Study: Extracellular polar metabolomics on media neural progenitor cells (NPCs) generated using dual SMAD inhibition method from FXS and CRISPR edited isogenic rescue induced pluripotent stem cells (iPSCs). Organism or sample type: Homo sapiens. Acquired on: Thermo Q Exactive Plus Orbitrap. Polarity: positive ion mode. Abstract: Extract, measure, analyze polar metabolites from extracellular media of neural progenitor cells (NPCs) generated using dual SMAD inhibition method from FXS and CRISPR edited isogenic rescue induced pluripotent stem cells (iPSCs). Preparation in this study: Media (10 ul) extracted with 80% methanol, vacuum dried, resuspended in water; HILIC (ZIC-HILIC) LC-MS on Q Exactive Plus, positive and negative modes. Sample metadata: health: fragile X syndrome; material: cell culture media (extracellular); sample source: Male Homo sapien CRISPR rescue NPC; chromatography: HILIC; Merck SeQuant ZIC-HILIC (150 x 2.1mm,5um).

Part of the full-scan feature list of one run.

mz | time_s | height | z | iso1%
184.108 | 154 | 9.2e4 | - | -
583.272 | 154 | 9.0e4 | - | -
226.012 | 154 | 8.0e4 | - | -
115.088 | 156 | 4.6e5 | - | -
170.064 | 156 | 1.2e5 | - | -
179.119 | 156 | 8.6e4 | - | -
150.112 | 156 | 6.5e4 | - | -
123.085 | 157 | 4.6e5 | - | -
134.071 | 157 | 8.7e4 | - | -
558.420 | 157 | 7.3e4 | - | -
172.097 | 159 | 1.7e5 | - | -
200.184 | 159 | 1.3e5 | - | -
405.199 | 159 | 1.0e5 | - | -
164.067 | 159 | 7.0e4 | - | -
305.156 | 160 | 2.4e5 | - | -
133.076 | 160 | 1.7e5 | - | -
490.285 | 160 | 1.6e5 | - | -
240.143 | 160 | 1.2e5 | - | -
805.418 | 160 | 9.5e4 | - | -
393.209 | 160 | 8.3e4 | - | -
470.332 | 160 | 6.0e4 | - | -
254.159 | 161 | 2.5e5 | - | -
402.233 | 161 | 2.5e5 | - | -
298.149 | 161 | 7.0e4 | - | -
180.088 | 161 | 6.9e4 | - | -
163.111 | 161 | 5.8e4 | - | -
131.070 | 163 | 9.1e4 | - | -
423.274 | 163 | 9.1e4 | - | -
179.081 | 163 | 8.3e4 | - | -
138.091 | 164 | 3.5e5 | - | -
89.060 | 164 | 2.2e5 | - | -
128.953 | 164 | 2.0e5 | - | -
175.096 | 164 | 1.8e5 | - | -
215.102 | 164 | 8.9e4 | - | -
435.163 | 164 | 6.9e4 | - | -
268.175 | 164 | 5.4e4 | - | -
363.141 | 166 | 1.8e5 | - | -
219.122 | 166 | 1.7e5 | - | -
178.114 | 166 | 1.6e5 | - | -
451.193 | 166 | 1.6e5 | - | -
340.196 | 166 | 1.5e5 | - | -
309.227 | 166 | 9.8e4 | - | -
410.186 | 166 | 8.1e4 | - | -
152.056 | 166 | 7.7e4 | - | -
200.237 | 166 | 7.6e4 | - | -
377.177 | 166 | 6.9e4 | - | -
119.085 | 166 | 6.6e4 | - | -
121.076 | 166 | 6.5e4 | - | -
541.261 | 167 | 2.9e5 | - | -
358.206 | 167 | 2.6e5 | - | -
87.044 | 167 | 2.1e5 | - | -
629.314 | 167 | 2.0e5 | - | -
319.136 | 167 | 9.0e4 | - | -
122.086 | 167 | 6.9e4 | - | -
118.083 | 167 | 6.5e4 | - | -
142.105 | 167 | 5.8e4 | - | -
305.099 | 169 | 1.9e5 | - | -
161.096 | 169 | 8.7e4 | - | -
906.257 | 169 | 7.7e4 | - | -
114.128 | 169 | 7.1e4 | - | -
347.110 | 169 | 6.2e4 | - | -
100.076 | 170 | 4.7e5 | - | -
453.209 | 170 | 4.1e5 | 1 | 20
497.235 | 170 | 3.2e5 | 1 | 25
175.086 | 170 | 1.4e5 | - | -
301.204 | 170 | 9.4e4 | - | -
257.149 | 170 | 8.8e4 | - | -
416.212 | 170 | 7.5e4 | - | -
314.180 | 172 | 2.1e5 | - | -
407.167 | 173 | 1.6e5 | - | -
349.183 | 173 | 1.0e5 | - | -
207.017 | 173 | 1.0e5 | - | -
166.040 | 173 | 7.7e4 | - | -
208.022 | 173 | 7.1e4 | - | -
366.160 | 173 | 7.0e4 | - | -
296.043 | 174 | 1.5e5 | - | -
341.060 | 174 | 1.1e5 | - | -
146.165 | 174 | 9.7e4 | - | -
206.138 | 174 | 9.6e4 | - | -
118.091 | 174 | 9.0e4 | - | -
182.092 | 174 | 7.3e4 | - | -
324.237 | 174 | 6.8e4 | - | -
136.076 | 174 | 5.8e4 | - | -
221.016 | 176 | 2.0e5 | - | -
164.067 | 176 | 7.3e4 | - | -
171.185 | 177 | 1.3e5 | - | -
298.041 | 177 | 1.2e5 | - | -
89.071 | 177 | 9.5e4 | - | -
128.090 | 177 | 7.0e4 | - | -
222.116 | 177 | 6.5e4 | - | -
100.051 | 177 | 5.6e4 | - | -
546.487 | 179 | 1.2e5 | - | -
223.015 | 179 | 8.2e4 | - | -
383.217 | 179 | 7.5e4 | - | -
342.044 | 179 | 6.2e4 | - | -
303.141 | 182 | 1.1e5 | - | -
256.013 | 182 | 1.0e5 | - | -
269.100 | 182 | 7.4e4 | - | -
391.136 | 182 | 7.1e4 | - | -
200.058 | 182 | 6.3e4 | - | -
142.105 | 182 | 5.7e4 | - | -
409.183 | 183 | 4.5e5 | - | -
321.130 | 183 | 4.3e5 | - | -
365.156 | 183 | 4.3e5 | - | -
297.137 | 183 | 2.5e5 | - | -
673.339 | 183 | 1.8e5 | - | -
379.136 | 183 | 1.8e5 | - | -
275.089 | 183 | 1.8e5 | - | -
297.154 | 183 | 1.4e5 | - | -
296.170 | 183 | 1.3e5 | - | -
165.066 | 183 | 1.2e5 | - | -
423.162 | 183 | 1.2e5 | - | -
191.092 | 183 | 8.1e4 | - | -
192.113 | 183 | 7.3e4 | - | -
217.104 | 184 | 1.9e5 | - | -
319.115 | 184 | 1.8e5 | - | -
261.073 | 184 | 9.9e4 | - | -
400.243 | 184 | 6.7e4 | - | -
115.075 | 184 | 6.2e4 | - | -
222.112 | 186 | 7.0e4 | - | -
123.049 | 187 | 4.0e5 | - | -
123.050 | 189 | 4.5e5 | - | -
310.248 | 189 | 2.2e5 | - | -
193.133 | 189 | 1.4e5 | - | -
263.081 | 189 | 1.1e5 | - | -
176.118 | 189 | 1.0e5 | - | -
284.196 | 189 | 9.2e4 | - | -
231.084 | 189 | 8.8e4 | - | -
550.628 | 189 | 8.2e4 | - | -
498.239 | 189 | 8.2e4 | - | -
146.117 | 189 | 7.4e4 | - | -
277.104 | 190 | 4.5e5 | - | -
585.287 | 190 | 2.8e5 | - | -
335.110 | 190 | 1.9e5 | - | -
150.128 | 190 | 1.8e5 | - | -
365.206 | 190 | 1.1e5 | - | -
255.243 | 190 | 9.9e4 | - | -
270.154 | 190 | 9.3e4 | - | -
126.077 | 190 | 8.4e4 | - | -
377.177 | 190 | 6.9e4 | - | -
472.275 | 190 | 6.2e4 | - | -
119.060 | 192 | 3.6e5 | - | -
164.082 | 192 | 2.1e5 | - | -
241.203 | 192 | 2.1e5 | - | -
399.026 | 192 | 1.4e5 | - | -
223.107 | 192 | 1.3e5 | - | -
467.188 | 192 | 9.7e4 | - | -
278.247 | 192 | 9.5e4 | - | -
181.108 | 192 | 9.3e4 | - | -
177.095 | 192 | 8.8e4 | - | -
179.092 | 192 | 8.1e4 | - | -
101.060 | 192 | 6.8e4 | - | -
421.172 | 192 | 6.3e4 | - | -
150.077 | 193 | 3.1e5 | - | -
96.045 | 193 | 3.0e5 | - | -
405.322 | 193 | 3.0e5 | 1 | 23
152.082 | 193 | 1.3e5 | - | -
136.076 | 193 | 8.7e4 | - | -
115.050 | 193 | 8.1e4 | - | -
180.113 | 193 | 7.6e4 | - | -
138.091 | 193 | 6.5e4 | - | -
103.087 | 193 | 6.0e4 | - | -
277.061 | 194 | 3.5e5 | - | -
144.065 | 194 | 2.9e5 | - | -
132.121 | 194 | 1.7e5 | - | -
92.058 | 194 | 9.1e4 | - | -
268.139 | 194 | 8.4e4 | - | -
163.111 | 194 | 6.8e4 | - | -
186.076 | 194 | 6.2e4 | - | -
341.127 | 196 | 2.4e5 | - | -
97.040 | 196 | 1.8e5 | - | -
250.987 | 196 | 8.8e4 | - | -
203.139 | 196 | 8.7e4 | - | -
261.121 | 196 | 8.6e4 | - | -
180.102 | 196 | 7.1e4 | - | -
91.095 | 197 | 8.1e4 | - | -
220.108 | 199 | 9.2e4 | - | -
119.085 | 199 | 8.7e4 | - | -
85.011 | 199 | 8.0e4 | - | -
206.102 | 199 | 7.7e4 | - | -
200.092 | 199 | 6.4e4 | - | -
160.075 | 200 | 1.4e5 | - | -
198.123 | 200 | 8.3e4 | - | -
386.201 | 200 | 7.1e4 | - | -
511.215 | 200 | 6.8e4 | - | -
255.154 | 200 | 6.1e4 | - | -
119.049 | 202 | 3.1e5 | - | -
261.130 | 202 | 2.9e5 | - | -
253.128 | 202 | 2.2e5 | - | -
188.092 | 202 | 1.6e5 | - | -
182.165 | 202 | 1.2e5 | - | -
108.045 | 202 | 1.1e5 | - | -
235.118 | 202 | 8.0e4 | - | -
154.050 | 202 | 8.0e4 | - | -
175.108 | 202 | 7.8e4 | - | -
128.107 | 202 | 6.8e4 | - | -
82.066 | 202 | 5.7e4 | - | -
140.107 | 202 | 5.6e4 | - | -
331.208 | 202 | 5.2e4 | - | -
179.119 | 203 | 1.8e5 | - | -
